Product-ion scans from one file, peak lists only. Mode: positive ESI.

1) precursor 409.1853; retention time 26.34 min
{74.0596, 6},
{86.0962, 6},
{87.1023, 7},
{120.0799, 9},
{167.0902, 6},
{189.0408, 6},
{233.0687, 20},
{259.0830, 9},
{272.1348, 9},
{276.7584, 6},
{277.0939, 17},
{278.1100, 7},
{315.0696, 5},
{360.1512, 6},
{365.1439, 21},
{376.3257, 5},
{409.1827, 999}

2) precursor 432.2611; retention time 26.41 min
{73.0642, 51},
{114.0592, 83},
{115.0562, 999},
{159.0819, 891},
{203.1081, 408},
{247.1308, 70}

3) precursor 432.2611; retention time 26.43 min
{45.0336, 48},
{71.0491, 44},
{89.0604, 110},
{115.0564, 999},
{158.0862, 79},
{159.0810, 621},
{203.1080, 270}

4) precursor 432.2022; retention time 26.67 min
{110.0712, 162},
{115.0550, 55},
{121.0394, 45},
{159.0830, 84},
{195.0903, 40},
{212.1155, 53},
{232.0810, 55},
{257.1377, 137},
{285.1328, 160},
{323.1355, 70},
{386.1982, 73},
{414.1904, 999},
{415.1941, 158},
{432.2011, 55}

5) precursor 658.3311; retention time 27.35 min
{71.0688, 16},
{124.9551, 7},
{130.0637, 17},
{157.1063, 7},
{209.1373, 20},
{278.0745, 11},
{304.8837, 7},
{415.2027, 8},
{454.2062, 13},
{472.2090, 22},
{474.2385, 30},
{502.2256, 10},
{535.7744, 10},
{550.7767, 13},
{551.2328, 16},
{551.2861, 11},
{554.2377, 10},
{555.5317, 10},
{566.2078, 9},
{571.2992, 9},
{578.0677, 7},
{579.8599, 12},
{594.8065, 13},
{598.1672, 7},
{599.9791, 13},
{612.3231, 12},
{613.1877, 11},
{613.3115, 10},
{614.3386, 10},
{628.3196, 9},
{630.3366, 134},
{638.7045, 22},
{639.2126, 7},
{640.3102, 50},
{641.3500, 8},
{658.3288, 999}

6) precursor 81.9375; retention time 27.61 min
{41.0395, 733},
{42.0430, 982},
{53.0389, 219},
{54.0319, 999},
{54.0404, 796},
{65.0372, 916}

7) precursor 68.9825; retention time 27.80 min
{40.9860, 85},
{41.0391, 999},
{42.0340, 624},
{42.0421, 290}

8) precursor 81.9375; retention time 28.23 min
{40.0265, 604},
{41.0271, 999},
{53.0364, 61},
{54.0362, 112},
{55.0516, 228},
{56.9644, 424},
{67.0492, 249},
{79.0525, 126},
{80.0575, 257}

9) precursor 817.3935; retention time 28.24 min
{102.0537, 25},
{147.0760, 24},
{171.1131, 30},
{260.1599, 24},
{303.0400, 25},
{368.2140, 12},
{385.2490, 17},
{388.1256, 43},
{411.1880, 46},
{414.2267, 22},
{429.1953, 30},
{465.1924, 39},
{473.2148, 51},
{518.2415, 58},
{519.2382, 20},
{524.2747, 21},
{542.2679, 21},
{556.1602, 18},
{558.2396, 128},
{603.3012, 17},
{629.0181, 11},
{653.3104, 18},
{671.2383, 46},
{671.3257, 237},
{672.3276, 10},
{737.4766, 18},
{754.5844, 29},
{754.8695, 17},
{762.2730, 17},
{799.3736, 45},
{817.3929, 999}

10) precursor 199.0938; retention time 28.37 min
{55.0168, 389},
{55.0552, 534},
{67.9345, 362},
{70.9568, 73},
{84.9575, 999},
{86.0978, 404},
{94.9256, 261},
{95.0702, 236},
{96.0667, 164},
{107.0823, 291},
{109.0128, 80},
{110.9055, 267},
{124.9396, 232},
{128.9630, 956},
{153.1275, 448},
{157.0739, 193},
{180.9176, 135},
{181.0657, 741}

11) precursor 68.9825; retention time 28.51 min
{41.0388, 999}

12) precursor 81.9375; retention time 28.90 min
{41.0390, 999},
{42.0422, 255},
{65.0384, 704},
{67.0411, 635},
{79.0546, 371}

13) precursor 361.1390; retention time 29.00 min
{70.0639, 49},
{86.0972, 149},
{98.0970, 61},
{165.0907, 75},
{168.0534, 60},
{169.0474, 42},
{174.0909, 42},
{184.9693, 83},
{189.0862, 44},
{199.1205, 58},
{201.1208, 48},
{202.1242, 50},
{213.1005, 54},
{214.9172, 48},
{227.1157, 75},
{242.9032, 46},
{248.8609, 41},
{255.1121, 257},
{256.1105, 46},
{270.1082, 85},
{273.1220, 999},
{274.1219, 47},
{275.1093, 54},
{283.1029, 205},
{284.1143, 46},
{285.0951, 43},
{301.1181, 412},
{302.1180, 49},
{303.9078, 70},
{315.1302, 126},
{317.0876, 40},
{333.1387, 175},
{343.1266, 82},
{345.8954, 47},
{361.1408, 234}

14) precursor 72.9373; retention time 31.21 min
{44.0504, 72},
{45.0339, 75},
{55.9345, 999},
{57.0576, 183},
{72.9369, 904}

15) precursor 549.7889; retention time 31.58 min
{110.0713, 664},
{116.0706, 29},
{138.0648, 59},
{159.0906, 30},
{175.1189, 136},
{195.0888, 43},
{296.1480, 178},
{297.1560, 32},
{306.1196, 33},
{324.1429, 203},
{325.1477, 52},
{463.7396, 29},
{481.7634, 30},
{540.7778, 29},
{549.7892, 999}

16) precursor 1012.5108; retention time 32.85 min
{132.9872, 6},
{212.1359, 8},
{815.9780, 11},
{844.4156, 72},
{845.4036, 19},
{845.4321, 11},
{845.8890, 6},
{950.3699, 6},
{959.0358, 5},
{1012.5064, 999}

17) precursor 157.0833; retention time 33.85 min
{51.9386, 591},
{52.9483, 981},
{55.9323, 57},
{65.9433, 235},
{65.9628, 270},
{66.9579, 193},
{66.9859, 452},
{68.9404, 186},
{69.0308, 150},
{69.0708, 227},
{74.9369, 140},
{79.0555, 62},
{82.9387, 252},
{83.9289, 751},
{84.9400, 46},
{86.9891, 529},
{87.9436, 61},
{91.0527, 158},
{92.9672, 189},
{93.0812, 75},
{94.9435, 221},
{96.9363, 999},
{97.0671, 488},
{97.9512, 64},
{100.9305, 209},
{108.9478, 170},
{115.0757, 268},
{129.0188, 118},
{130.0642, 44}

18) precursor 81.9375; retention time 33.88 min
{42.0345, 298},
{54.0344, 696},
{55.0418, 999},
{67.0419, 546}

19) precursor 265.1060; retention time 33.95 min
{57.0343, 32},
{62.9817, 145},
{69.0679, 52},
{81.0684, 47},
{82.9967, 142},
{84.9599, 189},
{97.0624, 61},
{109.1028, 156},
{121.0624, 228},
{134.9998, 17},
{137.0029, 44},
{157.8731, 164},
{157.9754, 31},
{163.0857, 54},
{174.0882, 168},
{175.0105, 152},
{177.1123, 110},
{190.9610, 252},
{219.1690, 137},
{221.1107, 191},
{230.1086, 139},
{230.1301, 32},
{233.8497, 107},
{237.8698, 61},
{265.1033, 999}

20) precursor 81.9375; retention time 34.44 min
{41.0384, 999},
{42.0420, 289}

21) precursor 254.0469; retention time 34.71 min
{56.9429, 264},
{97.9688, 999},
{111.9850, 213},
{123.9830, 99},
{137.0035, 51},
{137.9990, 63},
{139.0144, 70},
{178.0280, 43}

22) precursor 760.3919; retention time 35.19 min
{141.1030, 28},
{183.1493, 61},
{211.1434, 48},
{235.0885, 31},
{263.1375, 47},
{282.0566, 39},
{340.1823, 66},
{396.6748, 45},
{445.2308, 698},
{446.2291, 55},
{516.2653, 173},
{526.3039, 32},
{655.3420, 158},
{760.3891, 999}

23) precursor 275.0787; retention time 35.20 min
{45.0322, 171},
{56.9652, 268},
{58.0658, 128},
{61.0392, 63},
{81.0696, 305},
{84.9597, 243},
{86.9358, 321},
{97.0967, 199},
{99.0235, 98},
{117.0708, 298},
{132.9672, 301},
{135.1135, 113},
{149.0956, 109},
{153.0331, 120},
{156.8867, 999},
{158.0139, 135},
{158.9742, 180},
{160.0903, 195},
{170.9251, 196},
{175.0353, 141},
{177.0926, 194},
{179.0665, 127},
{179.2331, 115},
{183.0801, 73},
{185.0965, 220},
{186.0921, 396},
{188.0653, 299},
{199.9994, 177},
{200.9119, 511},
{217.0996, 96},
{228.9094, 384},
{228.9610, 176},
{228.9912, 92},
{233.8336, 106},
{242.9513, 181},
{275.0775, 309}

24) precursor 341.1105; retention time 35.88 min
{85.0288, 81},
{118.9129, 84},
{126.0881, 52},
{160.0619, 91},
{167.0871, 121},
{177.0919, 64},
{190.8148, 41},
{204.0509, 205},
{210.0476, 58},
{235.1287, 86},
{265.8059, 53},
{266.9874, 87},
{270.1903, 70},
{277.8633, 44},
{279.1095, 512},
{280.1071, 70},
{283.1153, 50},
{283.1563, 73},
{309.1376, 42},
{309.1571, 59},
{313.1104, 42},
{323.0976, 999},
{324.0764, 91},
{324.1056, 79},
{341.1056, 619}

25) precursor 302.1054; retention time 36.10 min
{200.1042, 53},
{227.0756, 71},
{228.1007, 101},
{230.1017, 66},
{241.0905, 68},
{242.0979, 263},
{256.0962, 999},
{284.1074, 82}

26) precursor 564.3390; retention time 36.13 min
{71.0487, 49},
{73.0653, 40},
{89.0603, 83},
{115.0559, 545},
{117.0896, 62},
{159.0820, 999},
{160.0833, 49},
{161.1164, 51},
{203.1072, 630},
{247.1359, 56},
{248.1403, 47},
{511.2913, 67},
{564.3369, 171}

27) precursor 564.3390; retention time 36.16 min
{45.0346, 41},
{89.0607, 57},
{115.0561, 848},
{117.0891, 45},
{158.0835, 94},
{159.0816, 999},
{161.0984, 59},
{161.1120, 46},
{203.1081, 678},
{247.1347, 211},
{291.1577, 46},
{564.3374, 187}

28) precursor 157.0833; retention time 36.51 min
{43.0190, 80},
{51.9402, 90},
{52.9481, 668},
{55.0552, 231},
{56.9415, 323},
{57.0716, 155},
{65.9410, 179},
{68.9357, 165},
{82.9577, 198},
{83.9306, 999},
{83.9476, 224},
{85.0277, 104},
{92.9671, 133},
{96.9377, 764},
{111.0748, 246},
{112.8979, 84},
{124.9567, 113},
{141.0708, 91},
{142.0784, 77}

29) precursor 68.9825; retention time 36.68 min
{40.4925, 810},
{41.0391, 602},
{51.0232, 999},
{54.0343, 237},
{65.9659, 816}

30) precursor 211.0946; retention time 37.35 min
{77.0383, 41},
{79.0534, 42},
{91.0530, 51},
{105.0694, 113},
{135.0796, 92},
{150.0662, 48},
{151.0748, 999},
{165.0906, 586}

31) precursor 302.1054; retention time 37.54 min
{136.0752, 64},
{162.0551, 67},
{186.0908, 41},
{200.0684, 57},
{214.0840, 139},
{228.1027, 208},
{241.0900, 56},
{242.0790, 76},
{242.0974, 99},
{256.0975, 999},
{284.1052, 70},
{302.1010, 141}

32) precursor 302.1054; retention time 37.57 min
{136.0751, 46},
{162.0539, 62},
{186.0910, 45},
{200.0698, 43},
{200.1059, 53},
{214.0868, 109},
{228.0995, 190},
{228.1149, 114},
{241.0919, 74},
{242.0941, 72},
{256.0977, 999},
{257.1006, 42},
{284.0943, 77},
{302.1012, 94}

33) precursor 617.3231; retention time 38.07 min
{86.0966, 9},
{110.0707, 10},
{166.0596, 11},
{175.1185, 25},
{234.1223, 7},
{251.1505, 10},
{608.3177, 9},
{608.8107, 12},
{617.3212, 999}

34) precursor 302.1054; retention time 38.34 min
{120.0447, 42},
{136.0759, 42},
{162.0540, 150},
{200.1067, 55},
{214.0866, 60},
{228.1011, 169},
{256.0977, 999},
{257.1000, 47},
{284.0920, 83},
{302.1019, 196}

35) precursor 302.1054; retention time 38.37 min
{162.0546, 128},
{188.0701, 52},
{214.0840, 90},
{228.1014, 155},
{242.0802, 52},
{242.0970, 63},
{256.0975, 999},
{284.0912, 118},
{302.1014, 177}

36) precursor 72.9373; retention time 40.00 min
{45.0340, 104},
{55.9348, 808},
{72.9373, 999}

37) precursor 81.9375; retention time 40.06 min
{40.9866, 722},
{41.0270, 819},
{54.0349, 999}

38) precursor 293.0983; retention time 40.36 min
{81.0695, 999},
{81.1064, 44},
{83.0838, 74},
{95.0842, 297},
{99.0418, 135},
{122.9604, 641},
{122.9998, 79},
{123.0780, 528},
{124.8991, 576},
{133.0866, 387},
{133.1080, 70},
{139.0768, 611},
{149.0192, 154},
{149.1635, 153},
{155.1128, 208},
{165.8751, 408},
{167.0645, 232},
{176.9581, 202},
{191.1080, 145},
{216.9688, 393},
{223.1059, 84},
{233.0248, 118},
{235.1311, 855},
{243.1124, 470},
{243.2965, 309},
{253.0287, 244},
{261.0677, 650},
{263.0926, 66},
{276.1148, 166},
{291.1041, 524},
{293.1002, 906}

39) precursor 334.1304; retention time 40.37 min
{43.0188, 201},
{97.0636, 43},
{101.0221, 40},
{101.0577, 50},
{113.0568, 42},
{129.0535, 71},
{134.0594, 46},
{136.0750, 525},
{143.0706, 56},
{162.0543, 999},
{204.0993, 42},
{206.0813, 665},
{274.1067, 50},
{292.1121, 45},
{302.1287, 43}

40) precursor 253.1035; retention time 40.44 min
{104.0493, 145},
{105.0342, 54},
{182.0959, 999},
{193.0852, 442},
{207.1012, 41}

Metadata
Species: Homo sapiens
Mass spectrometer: 6545 Q-TOF LC/MS
Study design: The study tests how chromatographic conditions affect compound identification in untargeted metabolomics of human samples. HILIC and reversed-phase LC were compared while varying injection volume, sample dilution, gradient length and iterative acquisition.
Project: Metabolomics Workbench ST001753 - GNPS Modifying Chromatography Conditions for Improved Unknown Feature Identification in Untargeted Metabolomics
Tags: GNPS
